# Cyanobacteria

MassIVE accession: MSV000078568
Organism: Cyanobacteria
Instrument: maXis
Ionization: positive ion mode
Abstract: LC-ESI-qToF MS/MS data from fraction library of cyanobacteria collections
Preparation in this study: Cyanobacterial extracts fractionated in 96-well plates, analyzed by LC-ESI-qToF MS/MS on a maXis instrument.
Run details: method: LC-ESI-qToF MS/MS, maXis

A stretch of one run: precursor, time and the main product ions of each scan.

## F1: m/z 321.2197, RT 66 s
- Big peaks (above 30% of base peak): 162.9717; 240.9855
- Mid-size peaks (5-30%): 54.9242; 134.9809; 135.1220; 143.9395; 147.9500; 163.9745; 164.9700; 166.9670; 168.9878; 180.9837; 183.1472; 186.9238; 197.1332; 198.9958; 209.1539; 210.9336; 212.0277; 240.8392; 241.0555; 241.9873; 242.9824; 243.0993; 244.9731; 258.9976; 259.9976; 262.9875; 264.9438; 273.1277; 276.2846; 277.0858; 281.0056; 319.2208

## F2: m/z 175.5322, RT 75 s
- Big peaks (above 30% of base peak): 97.9923; 106.9982; 136.9999; 146.0049
- Mid-size peaks (5-30%): 98.9914; 99.9923; 100.0761; 101.0019; 102.1171; 107.9943; 111.0807; 116.0033; 117.0029; 129.0017; 131.0466; 132.0007; 134.9532; 137.9962; 138.9993; 139.9841; 147.0001; 156.1040; 156.9805; 158.1179; 167.0288
- Small peaks (below 5%): 110.9968

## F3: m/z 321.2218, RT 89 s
- Big peaks (above 30% of base peak): 162.9721; 240.9869
- Mid-size peaks (5-30%): 88.9491; 90.8835; 102.9111; 111.0032; 119.9502; 148.9953; 152.9428; 163.9731; 180.9850; 181.9077; 186.9485; 198.9922; 208.9411; 213.0260; 213.1422; 214.9271; 241.1886; 241.9845; 242.9817; 244.9089; 244.9681; 259.2153; 273.1872; 276.9568; 292.9100; 319.2221
- Small peaks (below 5%): 164.9682; 258.9965

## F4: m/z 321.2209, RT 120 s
- Big peaks (above 30% of base peak): 162.9723; 240.9870
- Mid-size peaks (5-30%): 111.1438; 134.9762; 163.9744; 164.9688; 180.9828; 241.9847; 242.9809; 319.2215
- Small peaks (below 5%): 114.9656; 135.0782; 183.9753; 188.9788; 257.9770; 258.9988; 259.9659; 260.1200; 304.9328

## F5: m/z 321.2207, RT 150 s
- Big peaks (above 30% of base peak): 162.9725; 240.9851
- Mid-size peaks (5-30%): 100.9360; 114.0561; 138.8797; 163.9730; 164.9706; 165.9683; 171.9415; 180.9824; 241.9933; 242.9837; 243.9568; 262.9846; 292.1170; 319.1353; 319.2199
- Small peaks (below 5%): 137.1285; 138.0202; 166.9615; 168.9663; 182.9738; 210.9570; 221.1635; 240.8828; 243.9856; 246.0690; 249.1476; 273.1873; 285.9756; 304.1546; 305.0369; 319.1768

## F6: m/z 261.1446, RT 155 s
- Big peaks (above 30% of base peak): 109.1032; 148.9492; 150.9526; 153.0309; 173.0368; 178.9409; 180.9411; 183.0828; 184.0259; 191.0473; 194.9626; 196.9546; 198.9288; 203.1107; 204.1047; 209.9494; 225.1057; 242.9910; 259.1271
- Mid-size peaks (5-30%): 102.9475; 136.9607; 154.9623; 164.9673; 165.9683; 177.9566; 181.0605; 193.9911; 198.0399; 198.9500; 202.0314; 202.9689; 219.9368; 221.9456; 222.9043; 224.0528; 228.0867

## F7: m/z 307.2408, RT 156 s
- Big peaks (above 30% of base peak): 305.1559
- Mid-size peaks (5-30%): 117.1052; 148.9856; 149.0026; 150.0527; 185.1270; 211.9670; 227.0297; 228.9711; 229.0796; 230.9610; 236.9695; 242.9474; 261.0912; 263.1007; 264.9473; 266.0824; 286.1168; 289.1412; 290.0692; 292.1100
- Small peaks (below 5%): 97.1001; 110.0595; 124.0699; 136.0352; 162.9755; 187.0574; 202.0172; 215.1343; 224.0944; 227.1767; 248.8868; 248.9716; 273.1082; 275.0691; 289.0160

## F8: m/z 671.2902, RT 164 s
- Big peaks (above 30% of base peak): 347.1210
- Mid-size peaks (5-30%): 178.0425; 190.0831; 192.0627; 218.0725; 234.0757; 301.0815; 313.3134; 321.9861; 329.1102; 337.2336; 348.1237; 365.1935; 389.1454; 402.1059; 413.2815; 422.1491; 511.5763; 566.6570
- Small peaks (below 5%): 180.1405; 273.1151; 331.1648; 345.0969; 350.1398; 361.2314; 377.2433; 384.8464; 390.9614; 391.1031; 393.1367; 405.1528; 406.1389; 467.0125; 490.1526; 523.2018; 613.7474

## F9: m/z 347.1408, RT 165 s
- Big peaks (above 30% of base peak): 178.0459
- Mid-size peaks (5-30%): 151.0139; 179.0495; 186.0328; 186.0735; 190.0819; 192.0608; 204.0678; 229.1823; 233.0430; 234.0713; 236.0484; 238.0863; 247.1694; 248.0808; 259.0554; 266.9535; 270.1302; 271.0010; 282.1684; 301.0807; 302.0878; 305.1476; 315.1940; 318.1123; 329.1109; 332.1414; 345.0962; 345.1810; 345.2406
- Small peaks (below 5%): 107.0487; 187.0930; 236.9667; 263.1236; 269.0387; 318.0804

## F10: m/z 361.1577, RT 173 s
- Big peaks (above 30% of base peak): 248.0859; 315.0929; 329.1075; 359.1232
- Mid-size peaks (5-30%): 133.0640; 170.0624; 174.0646; 192.0622; 196.0702; 217.0625; 219.0493; 229.2634; 233.1219; 246.1089; 253.1058; 269.1299; 273.0739; 275.0755; 279.1886; 281.1879; 285.0862; 287.0627; 301.0663; 305.9100; 316.8531; 317.1666; 319.1076; 324.0320; 330.1218; 331.1208; 335.1898; 340.9889; 341.1828; 343.1822; 345.1763; 359.2150

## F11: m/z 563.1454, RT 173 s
- Big peaks (above 30% of base peak): 264.0225; 305.1342; 364.0733; 376.0843; 434.1219; 435.1271
- Mid-size peaks (5-30%): 140.0361; 193.0442; 203.1163; 205.0840; 212.0540; 217.8667; 219.1082; 229.1158; 249.0910; 257.1383; 278.1389; 284.1240; 307.1537; 341.1776; 342.1783; 347.1226; 348.1224; 366.0931; 393.2115; 427.2224; 436.1211; 437.1234; 451.1703; 492.1062; 518.1740; 520.9595; 522.2595; 530.3263; 560.2899; 561.3017

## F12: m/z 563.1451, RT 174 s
- Big peaks (above 30% of base peak): 361.1335; 376.0851; 434.1227; 560.2914
- Mid-size peaks (5-30%): 167.0469; 193.0854; 256.1279; 266.0598; 267.1191; 270.1758; 297.1080; 309.1629; 326.1025; 347.1219; 351.2205; 373.1583; 379.1784; 389.1255; 404.1236; 405.0604; 435.1292; 441.0145; 482.2238; 514.2760; 516.3000; 518.2556; 518.2908; 528.3406; 543.1736; 544.2612; 546.2762; 553.6278; 560.1324; 561.0995; 561.2058; 561.2885

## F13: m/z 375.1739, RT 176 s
- Big peaks (above 30% of base peak): 160.1184; 177.0445; 185.0947; 206.0718; 262.1032; 275.1086; 284.1678; 287.0600; 296.1928; 297.1250; 329.1092; 331.1252; 360.1805; 373.1387; 373.2343
- Mid-size peaks (5-30%): 136.0399; 139.1473; 142.0808; 152.0698; 161.0964; 162.0191; 166.0761; 194.0300; 199.0489; 214.9215; 218.0714; 222.1266; 241.0775; 254.9204; 285.0240; 299.1268; 308.1421; 313.1795; 322.1683; 324.0716; 353.0544

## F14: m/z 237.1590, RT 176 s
- Big peaks (above 30% of base peak): 67.9037; 115.0745; 116.0759; 117.0708; 118.0116; 119.0821; 121.0708; 121.9883; 131.0172; 132.9929; 135.0782; 137.0609; 141.0200; 148.0374; 151.0040; 152.0011; 159.0197; 161.1308; 162.9693; 165.0696; 167.0342; 173.1351; 178.0423; 178.1586; 179.1135; 187.0712; 190.0970; 193.1411; 195.9449; 202.1362; 207.0268; 216.0814; 219.1289; 221.1192; 235.0618; 235.1219

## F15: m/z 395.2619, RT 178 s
- Big peaks (above 30% of base peak): 174.0514; 251.1611; 333.1435; 393.2153
- Mid-size peaks (5-30%): 122.0277; 136.0235; 159.0596; 165.1102; 180.0320; 189.0501; 189.1016; 194.0786; 197.0889; 209.1251; 212.0857; 217.0965; 227.0446; 227.1004; 235.0736; 236.0511; 237.0766; 257.1716; 272.1682; 277.1057; 287.0992; 303.1571; 309.0716; 320.1241; 329.1163; 334.1335; 337.0905; 356.6756; 358.1732; 359.2213; 361.1967; 393.6690

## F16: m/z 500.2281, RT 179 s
- Big peaks (above 30% of base peak): 190.0818; 194.0803; 217.0706; 241.1322; 267.1489; 282.1715; 379.2381; 383.2325; 387.1515; 397.2462; 468.2852; 474.2931; 484.2779
- Mid-size peaks (5-30%): 136.0375; 175.0822; 218.0742; 221.0609; 227.1198; 252.1220; 253.1331; 269.1667; 272.1374; 280.1543; 283.1763; 307.1303; 309.1505; 328.1782; 329.1095; 343.1976; 345.1409; 363.2362; 366.2179; 398.2499; 421.1944; 440.2780; 475.3004

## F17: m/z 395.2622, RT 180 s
- Big peaks (above 30% of base peak): 201.0876; 295.1816; 375.2008; 393.2213
- Mid-size peaks (5-30%): 121.0294; 124.1187; 141.0516; 143.1098; 157.0006; 160.0527; 164.1124; 170.8991; 177.0877; 182.0216; 189.1237; 191.0748; 194.0862; 195.1376; 231.1205; 250.0728; 254.0883; 262.0848; 264.1180; 267.0930; 277.1324; 307.1237; 308.1343; 313.0982; 315.1990; 319.1422; 326.0952; 333.1523; 359.1637; 363.0908; 377.1773; 393.3061

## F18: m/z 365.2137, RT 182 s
- Big peaks (above 30% of base peak): 221.1128; 222.1223; 278.1466; 316.1319; 319.1479; 335.1052; 363.1737
- Mid-size peaks (5-30%): 110.0451; 117.0658; 121.0618; 135.0415; 165.0484; 179.1046; 192.1126; 194.0794; 205.0848; 207.0973; 209.1140; 219.1322; 220.1047; 223.1244; 225.0762; 249.0956; 251.1232; 255.1736; 261.0917; 265.1261; 279.1538; 296.1846; 297.1801; 307.1364; 320.1533; 333.1664; 347.1775; 348.1950; 363.2497

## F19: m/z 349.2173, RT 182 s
- Big peaks (above 30% of base peak): 123.0503; 147.1116; 149.0929; 162.0598; 164.0307; 175.1485; 181.1011; 195.1103; 207.0930; 219.1066; 221.1134; 223.0177; 243.1218; 251.1312; 261.0857; 262.1241; 263.1143; 265.0775; 270.1338; 272.1066; 287.1115; 299.1361; 301.1740; 305.9002; 312.1383; 314.1881; 315.1555; 323.0732; 329.1660; 329.2087; 331.1858; 347.1846
- Mid-size peaks (5-30%): 107.0889; 197.0947; 231.0908; 244.9998

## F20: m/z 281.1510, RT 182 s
- Big peaks (above 30% of base peak): 80.0212; 95.0886; 109.0692; 117.0516; 121.0626; 121.0976; 145.0716; 147.1212; 152.0578; 161.0543; 162.9750; 177.0898; 178.0419; 180.9859; 183.1154; 184.0539; 189.1634; 193.0895; 200.9695; 201.1558; 202.0714; 207.0701; 215.0531; 221.9549; 223.0957; 224.0933; 226.9943; 227.0243; 227.0963; 233.1467; 239.0858; 241.0130; 259.0764; 261.1830; 279.1267; 279.1913

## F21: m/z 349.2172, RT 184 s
- Big peaks (above 30% of base peak): 135.0797; 261.1469; 347.1787
- Mid-size peaks (5-30%): 105.0769; 112.0775; 117.0687; 134.0602; 143.0862; 150.0580; 157.0532; 160.1386; 162.0256; 168.0338; 175.0430; 175.1105; 176.9599; 188.0725; 192.0668; 196.1289; 199.0750; 200.0647; 203.0627; 211.1481; 212.0427; 213.0612; 221.1104; 223.0899; 239.1071; 262.0930; 265.1065; 271.2174; 272.0933; 283.9332; 314.2620; 329.1867; 335.1105

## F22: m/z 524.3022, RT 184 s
- Big peaks (above 30% of base peak): 492.2471; 493.2484; 522.2491
- Mid-size peaks (5-30%): 121.0679; 150.0542; 166.0505; 171.0191; 194.0801; 202.0656; 213.0379; 216.1459; 225.0641; 226.1100; 252.0907; 260.1105; 293.1080; 294.1073; 310.1159; 321.1797; 330.0504; 341.1523; 350.1624; 352.0681; 361.1850; 362.1703; 369.1912; 378.1737; 383.2552; 384.9560; 395.1708; 396.1973; 410.1989; 446.2234; 466.2457; 488.2587; 506.2473

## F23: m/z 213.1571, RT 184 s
- Big peaks (above 30% of base peak): 93.0692; 97.9903; 104.9627; 105.0693; 106.9993; 109.0888; 113.0996; 117.0106; 125.9840; 131.0856; 132.0902; 133.0986; 136.9972; 137.0983; 138.0999; 142.0803; 149.1316; 150.0527; 155.0839; 160.0383; 163.0659; 165.0927; 166.1301; 167.1475; 169.0363; 169.1399; 170.1093; 175.0930; 177.0261; 177.1215; 183.0776; 191.0448; 191.0723; 194.0912; 200.0632; 201.0173

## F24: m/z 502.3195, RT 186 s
- Big peaks (above 30% of base peak): 297.1965; 334.1765; 339.2413; 355.2370; 373.2479; 386.2081; 397.2488; 400.2219; 415.2586; 468.2861; 474.2965
- Mid-size peaks (5-30%): 205.1329; 219.1479; 227.1145; 242.1385; 247.1422; 257.1647; 258.1678; 268.1534; 271.1806; 281.1336; 340.2468; 343.1990; 368.1880; 374.2519; 381.2470; 398.2516; 401.2379; 426.2335; 440.2881; 457.2693; 469.2892; 475.2980; 484.2803; 485.2845; 500.2745

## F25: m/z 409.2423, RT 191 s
- Big peaks (above 30% of base peak): 109.0688; 144.0925; 147.0388; 191.1062; 193.0939; 248.1526; 249.1464; 249.9902; 250.1478; 252.1504; 254.0978; 256.0909; 265.1215; 278.1520; 279.1480; 285.0405; 289.1762; 305.1165; 306.1178; 307.1800; 318.1735; 333.1016; 333.1644; 336.1820; 353.1866; 362.2076; 363.1782; 364.1743; 365.1872; 370.2020; 377.2298; 391.2007; 392.2112; 406.2578; 407.0174; 407.1960

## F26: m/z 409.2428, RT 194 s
- Big peaks (above 30% of base peak): 278.1466; 363.1764; 365.1915
- Mid-size peaks (5-30%): 103.0345; 121.0274; 161.0909; 189.0337; 206.1516; 208.1023; 214.0594; 219.8663; 223.1235; 227.0549; 235.1152; 235.1382; 236.0547; 249.1431; 250.1440; 255.0905; 262.1519; 265.1371; 269.1499; 273.0935; 278.1908; 279.1512; 307.1556; 309.1808; 313.1339; 328.1548; 331.1848; 333.1082; 364.1792; 366.1946; 391.2110; 393.2236; 407.1968

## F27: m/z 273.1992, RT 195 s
- Big peaks (above 30% of base peak): 271.1867
- Mid-size peaks (5-30%): 91.0545; 112.0375; 117.0709; 119.0844; 135.0796; 136.1167; 145.0993; 157.0906; 157.9624; 158.1173; 159.1140; 160.0883; 177.0606; 189.0758; 190.0585; 191.0833; 194.9864; 195.0239; 198.1354; 201.1246; 201.1585; 201.9723; 207.0757; 209.1129; 210.1313; 215.1697; 223.0948; 227.1291; 230.0630; 236.1648; 237.0752; 242.9137; 246.1037; 254.2061; 271.1077

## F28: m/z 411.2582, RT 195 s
- Big peaks (above 30% of base peak): 365.1905; 409.2188
- Mid-size peaks (5-30%): 207.0955; 223.1259; 231.1370; 235.1293; 249.1424; 262.1490; 263.1586; 278.1473; 279.1496; 280.1435; 303.1556; 331.1870; 333.2014; 334.1704; 363.1766; 366.1950; 376.2220; 391.2038; 394.2234
- Small peaks (below 5%): 151.1113; 165.1233; 207.0597; 248.1308; 271.0664; 273.1010; 281.1271; 295.1454; 308.1583; 333.0980; 333.1648

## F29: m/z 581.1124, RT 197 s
- Big peaks (above 30% of base peak): 265.1409; 394.0381; 418.1247; 452.0912; 453.0902; 454.0869; 547.1201; 579.2704
- Mid-size peaks (5-30%): 135.0435; 142.0808; 169.1035; 200.0392; 218.1636; 226.9849; 229.1219; 233.1553; 263.1364; 285.1449; 291.0906; 303.1523; 307.1227; 309.9789; 317.1438; 325.1418; 338.1949; 339.1908; 344.9895; 359.2480; 378.0090; 404.1718; 416.1096; 424.2002; 455.0838; 500.6912; 506.2629; 560.1941

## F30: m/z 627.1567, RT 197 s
- Big peaks (above 30% of base peak): 211.9955; 338.1913; 404.1515; 438.1109; 440.1083
- Mid-size peaks (5-30%): 179.1055; 196.9128; 219.1171; 224.0648; 251.0571; 263.0653; 266.0403; 269.1300; 278.0876; 293.1589; 308.1664; 311.1803; 317.1934; 325.2011; 339.1931; 343.1990; 350.0899; 393.1958; 400.0435; 402.1344; 403.2240; 416.0211; 435.1658; 439.1140; 439.2901; 441.1031; 484.2437; 568.1360; 589.2543; 623.3153; 624.2051

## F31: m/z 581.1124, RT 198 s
- Big peaks (above 30% of base peak): 338.1924; 339.1959; 452.0890; 454.0859; 578.2693; 579.2559
- Mid-size peaks (5-30%): 169.1269; 229.0860; 264.0233; 265.1390; 340.1889; 347.1485; 358.1590; 363.0800; 366.1431; 381.1114; 394.0500; 395.0468; 396.0418; 411.1104; 416.1135; 418.1273; 453.0867; 471.2331; 497.9610; 499.0408; 506.2180; 506.2541; 515.2366; 547.1179; 548.1281; 552.2479; 554.2106; 560.1653; 562.1058; 579.3434

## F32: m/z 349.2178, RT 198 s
- Big peaks (above 30% of base peak): 347.1833
- Mid-size peaks (5-30%): 121.0677; 135.0784; 137.0612; 137.0913; 152.0601; 172.0696; 189.0847; 201.0540; 201.0992; 207.0981; 210.2323; 218.1903; 219.1451; 221.1164; 225.1657; 227.1411; 231.0755; 244.0970; 248.9658; 255.0922; 261.1431; 263.1657; 270.1859; 277.1804; 281.2332; 301.2148; 303.1537; 306.1785; 311.6741; 314.1703; 317.1406; 322.0435; 331.1877; 332.1886; 345.1304

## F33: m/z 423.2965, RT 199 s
- Big peaks (above 30% of base peak): 133.0504; 135.1131; 136.0517; 151.0311; 220.0957; 311.1810; 316.1661; 345.1577; 347.1511; 347.1784; 375.9845; 408.2274; 421.0880; 421.2554
- Mid-size peaks (5-30%): 125.0742; 161.0647; 179.1483; 182.1148; 199.0750; 211.0687; 215.0384; 215.0990; 218.0844; 227.1122; 236.1312; 250.0755; 250.1574; 263.1173; 270.1598; 313.2361; 345.1179; 353.9191; 379.1998; 380.1973; 398.2530; 408.2673

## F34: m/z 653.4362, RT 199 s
- Big peaks (above 30% of base peak): 338.1927
- Mid-size peaks (5-30%): 256.1902; 278.1707; 339.1963
- Small peaks (below 5%): 279.1712

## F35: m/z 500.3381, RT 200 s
- Big peaks (above 30% of base peak): 224.1158; 251.1523; 275.1528; 293.1885; 320.1741; 321.1800; 338.1848; 352.2013; 353.2054; 376.2359; 390.2528; 408.2627; 409.2639; 420.2622; 421.2664; 426.2755; 427.2760; 436.2573; 437.2642; 454.2719; 498.2832
- Mid-size peaks (5-30%): 199.1222; 209.1037; 239.1139; 240.1553; 252.1578; 265.1669; 292.1781; 294.1833; 306.1966; 311.1951; 333.2306; 334.1752; 339.1900; 368.1943; 418.2454

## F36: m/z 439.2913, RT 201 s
- Big peaks (above 30% of base peak): 290.1858; 352.2193; 363.1213; 391.1714; 393.2234; 394.2231; 395.2147; 421.2538; 436.2384; 437.2507
- Mid-size peaks (5-30%): 117.0699; 166.9492; 212.7938; 225.1117; 251.0969; 259.1051; 267.0787; 281.1069; 291.1907; 307.1830; 320.1743; 323.0824; 335.2137; 336.2000; 337.1933; 347.1424; 348.2108; 364.1307; 369.2110; 374.2516; 376.2058; 384.1845; 396.2245; 401.2202; 402.2455; 411.1962

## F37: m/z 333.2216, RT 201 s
- Big peaks (above 30% of base peak): 331.1888
- Mid-size peaks (5-30%): 117.0667; 137.1028; 138.0880; 142.0808; 143.0861; 159.0799; 171.0554; 172.0773; 178.9936; 179.9622; 184.0914; 187.1119; 194.0688; 205.0213; 211.0467; 222.1344; 231.1629; 235.1532; 247.1223; 255.1406; 256.9613; 257.0953; 262.1783; 266.1832; 268.7024; 269.1561; 284.0603; 287.1486; 288.1979; 290.1880; 297.1801; 299.1906; 312.9294; 317.2160; 331.1103

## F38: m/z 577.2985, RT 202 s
- Big peaks (above 30% of base peak): 105.0727; 109.0617; 127.0787; 127.1146; 135.0416; 151.1141; 152.1385; 166.0846; 177.0948; 183.0855; 194.0937; 195.1155; 207.0983; 211.1421; 213.1278; 219.0846; 220.1169; 221.1013; 236.1339; 247.1411; 249.0979; 255.2096; 257.0698; 262.1432; 273.0854; 283.1453; 285.1516; 395.2071; 399.1021; 406.2696; 452.0864; 464.2238; 509.3232; 541.2847; 541.3028; 559.1033

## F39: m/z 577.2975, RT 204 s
- Big peaks (above 30% of base peak): 114.0901; 131.0513; 138.0890; 159.1125; 166.0899; 202.0852; 205.1210; 233.0945; 245.1925; 261.1899; 273.1840; 278.1706; 279.1335; 280.1225; 301.1215; 307.1365; 309.1909; 311.1574; 324.1718; 332.1795; 344.1988; 353.1253; 353.1590; 360.1048; 393.2470; 397.2355; 411.1961; 441.2611; 497.9115; 514.2173; 541.2894; 542.2813; 546.2767; 547.2653; 574.8828; 575.3301

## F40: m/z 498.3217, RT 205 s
- Big peaks (above 30% of base peak): 135.1243; 175.0820; 201.0981; 218.1250; 237.1371; 240.1231; 278.1303; 293.1713; 328.1703; 329.1452; 334.1742; 342.1422; 408.2639; 426.2712; 436.2508; 454.2747; 472.2766
- Mid-size peaks (5-30%): 163.0731; 180.0146; 181.1245; 215.1137; 226.1090; 228.1158; 229.1245; 241.1317; 250.1331; 253.1625; 311.1324; 316.1678; 341.1034; 369.1607; 386.2119; 387.1873; 388.7050; 451.2476; 462.2923
